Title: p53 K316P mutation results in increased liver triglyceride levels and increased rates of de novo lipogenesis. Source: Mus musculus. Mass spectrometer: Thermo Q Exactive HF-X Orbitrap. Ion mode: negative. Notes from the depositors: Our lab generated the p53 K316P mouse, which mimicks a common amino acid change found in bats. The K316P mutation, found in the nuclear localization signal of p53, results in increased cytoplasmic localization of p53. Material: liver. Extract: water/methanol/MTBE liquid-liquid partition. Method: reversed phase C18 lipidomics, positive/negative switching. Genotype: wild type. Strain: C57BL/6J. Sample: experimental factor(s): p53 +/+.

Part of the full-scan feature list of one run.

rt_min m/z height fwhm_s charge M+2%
11.22 1669.2873 1.8e6 8 1 71
11.22 812.5816 1.7e6 7 1 -
11.22 610.5422 1.5e6 7 - -
11.24 858.6246 9.9e7 7 1 15
11.24 829.6458 4.2e7 11 1 15
11.24 798.6036 3.3e7 7 1 14
11.24 769.6241 2.8e7 11 1 13
11.24 728.5613 1.4e7 7 1 12
11.24 1468.8913 9.2e6 7 1 39
11.24 1617.2540 3.3e6 11 1 56
11.24 821.5893 2.7e6 13 - -
11.24 1644.2773 2.6e6 8 1 -
11.24 1673.2513 2.6e6 5 1 -
11.24 926.6120 2.5e6 8 1 -
11.24 897.6331 1.7e6 11 1 -
11.26 1608.1960 2.6e6 7 1 58
11.26 1579.2185 1.6e6 7 1 64
11.29 794.5723 9.4e7 7 1 13
11.31 744.5566 4.9e7 7 1 13
11.31 862.5594 4.9e6 7 1 17
11.31 718.5406 4.1e6 8 1 12
11.31 764.5617 2.0e6 7 1 -
11.31 1590.1494 1.7e6 5 1 56
11.31 1540.1320 1.7e6 5 1 60
11.31 892.6455 1.5e6 7 1 -
11.33 812.5440 3.2e6 8 1 14
11.35 828.5938 1.9e6 5 1 -
11.37 884.6404 7.0e6 7 1 20
11.37 824.6193 2.2e6 7 1 -
11.37 852.6590 1.8e6 5 1 -
11.37 806.6520 1.6e6 11 1 -
11.39 802.5774 1.8e7 7 1 -
11.39 754.6215 3.9e6 7 1 -
11.39 800.6280 3.4e6 5 1 -
11.39 790.5987 1.7e6 5 1 46
11.42 770.5722 3.7e7 8 1 -
11.42 875.6873 4.9e6 5 1 14
11.42 838.5605 3.1e6 9 1 -
11.42 815.6661 2.5e6 7 - -
11.42 910.6562 1.5e6 7 - -
11.44 778.5772 3.7e7 5 1 -
11.44 609.5585 1.8e7 7 1 8
11.44 563.5528 3.2e6 5 1 8
11.44 846.6244 2.8e6 7 1 14
11.44 599.5298 2.8e6 7 1 35
11.44 846.5648 2.5e6 7 1 -
11.46 843.6615 2.2e7 7 1 15
11.46 783.6400 1.5e7 7 1 13
11.46 805.6451 2.1e6 7 - -
11.46 911.6513 1.9e6 11 1 12
11.46 745.6235 1.6e6 5 1 -
11.48 849.6719 4.8e6 5 1 15
11.48 789.6511 3.2e6 5 1 13
11.51 1482.9075 3.1e7 7 1 44
11.51 804.5935 6.6e6 11 1 -
11.51 868.6461 2.3e6 5 1 -
11.51 842.6744 2.0e6 5 - -
11.51 934.6559 1.4e6 5 1 -
11.53 817.6463 3.6e7 5 1 13
11.53 757.6246 2.5e7 5 1 11
11.53 792.6148 4.3e6 5 1 13
11.53 781.5957 3.1e6 8 1 -
11.53 732.5929 1.9e6 5 1 -
11.55 1279.8277 2.0e6 7 1 34
11.55 1147.7854 1.9e6 5 1 25
11.57 1263.8334 3.6e6 5 1 38
11.57 826.6803 2.3e6 7 1 -
11.57 816.6602 2.1e6 7 - -
11.57 862.6591 1.5e6 7 1 38
11.60 822.6042 3.3e6 7 1 16
11.62 778.5776 3.0e7 7 1 -
11.62 846.5651 3.0e6 7 1 -
11.64 728.5619 6.3e6 7 1 -
11.64 265.1483 3.8e6 11 - -
11.64 846.6698 2.1e6 5 1 -
11.64 836.6374 1.7e6 10 1 45
11.64 801.6673 1.7e6 7 - -
11.69 814.6435 1.9e6 5 1 -
11.69 768.6378 1.8e6 5 1 -
11.69 806.6098 1.7e6 7 1 -
11.71 860.6408 1.1e7 7 1 17
11.71 780.5921 7.8e6 7 1 14
11.71 730.5769 7.5e6 7 1 12
11.71 910.6562 4.2e6 5 1 -
11.71 800.6189 3.4e6 8 1 14
11.73 834.6252 5.5e6 7 1 -
11.73 704.5604 2.7e6 9 1 -
11.73 754.5775 2.4e6 8 1 -
11.73 774.6035 2.3e6 5 1 -
11.76 857.6768 3.3e8 7 1 16
11.76 797.6555 2.2e8 7 1 13
11.76 1670.3538 3.1e7 5 1 62
11.76 925.6643 1.1e7 7 1 18
11.76 1738.3402 4.7e6 5 1 -
11.76 847.6477 3.2e6 7 - -
11.76 874.6679 2.4e6 7 - -
11.78 863.6884 2.6e6 7 - -
11.78 803.6674 1.7e6 7 - -
11.80 1644.3385 2.6e7 7 1 54
11.80 1712.3265 2.9e6 9 1 59
11.80 849.6531 1.5e6 15 1 -
11.82 756.5927 4.8e6 7 1 21
11.82 886.6562 3.7e6 7 1 -
11.82 831.2210 2.7e6 7 1 -
11.82 832.0797 2.1e6 8 - -
11.82 771.2453 1.9e6 5 - -
11.84 831.6617 4.8e8 7 1 15
11.84 771.6399 3.2e8 7 1 13
11.84 1618.3220 6.0e7 7 1 59
11.84 690.6054 2.0e7 7 1 15
11.84 644.5999 1.2e7 7 1 10
11.84 899.6484 1.1e7 9 1 16
11.84 1686.3104 5.1e6 7 1 67
11.84 821.6325 3.3e6 15 1 -
11.84 772.0164 1.5e6 7 - -
11.86 772.5887 1.5e7 7 1 16
11.86 638.5741 1.0e7 5 1 -
11.86 592.5688 6.8e6 5 1 -
11.86 1559.2476 2.8e6 4 1 -
11.86 848.6538 2.5e6 13 - -
11.89 664.5902 1.7e7 5 1 10
11.89 618.5843 1.3e7 7 1 -
11.89 822.6010 3.5e6 7 1 -
11.89 798.6043 2.8e6 13 1 -
11.89 654.5613 1.6e6 5 1 -
11.89 1641.3379 1.5e6 5 1 -
11.91 854.6745 1.8e7 5 1 15
11.91 808.6690 1.7e7 5 1 15
11.91 844.6455 2.6e6 7 - -
11.91 806.6100 1.7e6 12 1 -
11.91 746.5717 1.6e6 5 1 -
11.95 845.6448 2.9e6 5 1 -
11.98 828.6592 4.7e7 5 1 16
11.98 782.6532 4.7e7 5 1 13
11.98 818.6303 1.0e7 5 1 45
11.98 896.6455 4.8e6 5 1 15
11.98 620.5985 2.1e6 7 1 -
11.98 800.6739 1.9e6 7 1 -
11.98 1615.3213 1.4e6 7 1 -
12.02 710.6320 1.4e6 9 1 -
12.04 877.7036 7.0e6 7 1 15
12.04 817.6828 4.3e6 7 1 -
12.04 834.6802 4.0e6 7 1 -
12.04 774.6590 2.5e6 7 1 -
12.04 664.6264 2.3e6 9 1 13
12.04 871.6937 2.3e6 7 - -
12.04 811.6724 1.5e6 8 1 -
12.07 637.5901 6.0e6 5 - -
12.09 678.6053 5.6e6 9 1 -
12.09 632.5997 3.7e6 9 1 -
12.09 638.6118 2.4e6 11 1 11
12.09 726.5603 1.9e6 8 1 16
12.09 684.6154 1.8e6 5 1 -
12.11 845.6768 1.4e8 7 1 15
12.11 785.6553 9.5e7 5 1 13
12.11 1646.3540 1.1e7 5 1 50
12.11 913.6642 8.8e6 8 1 19
12.11 1714.3406 3.4e6 5 1 58
12.11 835.6479 2.2e6 8 1 45
12.11 862.6668 2.1e6 8 1 -
12.13 652.5897 6.3e6 7 1 -
12.13 606.5839 4.4e6 7 1 -
12.13 981.6517 1.6e6 8 1 19
12.18 828.6954 2.2e6 7 1 -
12.18 756.5925 1.5e6 7 1 -
12.18 806.6091 1.5e6 7 - -
12.20 874.7012 1.5e6 5 1 -
12.25 796.6690 9.5e6 7 1 14
12.25 842.6746 9.5e6 7 1 16
12.25 832.6448 3.6e6 5 1 48
12.25 938.6877 1.7e6 5 1 26
12.27 758.6083 7.0e6 7 1 -
12.34 682.5927 3.7e6 7 - -
12.34 760.6097 2.7e6 7 1 -
12.34 914.6881 2.2e6 5 1 -
12.34 791.5407 1.5e6 7 1 -
12.34 684.5936 1.5e6 12 1 -
12.36 859.6931 3.6e8 7 1 15
12.36 692.6215 1.2e8 5 1 13
12.36 646.6158 6.5e7 7 1 10
12.36 927.6806 1.4e7 8 1 19
12.36 1742.3737 5.5e6 7 1 76
12.36 849.6637 3.9e6 12 1 29
12.36 390.3750 2.0e6 7 - -
12.38 799.6717 2.1e8 7 1 13
12.38 1674.3860 3.5e7 7 1 61
12.38 876.6833 3.3e6 8 1 -
12.38 708.6517 1.5e6 7 1 -
12.38 652.6260 1.4e6 8 - -
12.40 800.6229 3.6e6 8 1 15
12.40 795.6297 2.7e6 5 1 -
12.40 1810.3613 1.4e6 8 1 72
12.43 666.6056 1.3e8 5 1 11
12.43 620.5998 8.5e7 5 1 10
12.43 364.3591 3.4e6 5 1 -
12.43 734.5934 3.1e6 7 1 -
12.43 995.6677 2.1e6 12 1 -
12.43 1028.7714 1.6e6 5 1 -
12.43 590.5887 1.5e6 5 - -
12.45 656.5770 9.5e6 7 1 38
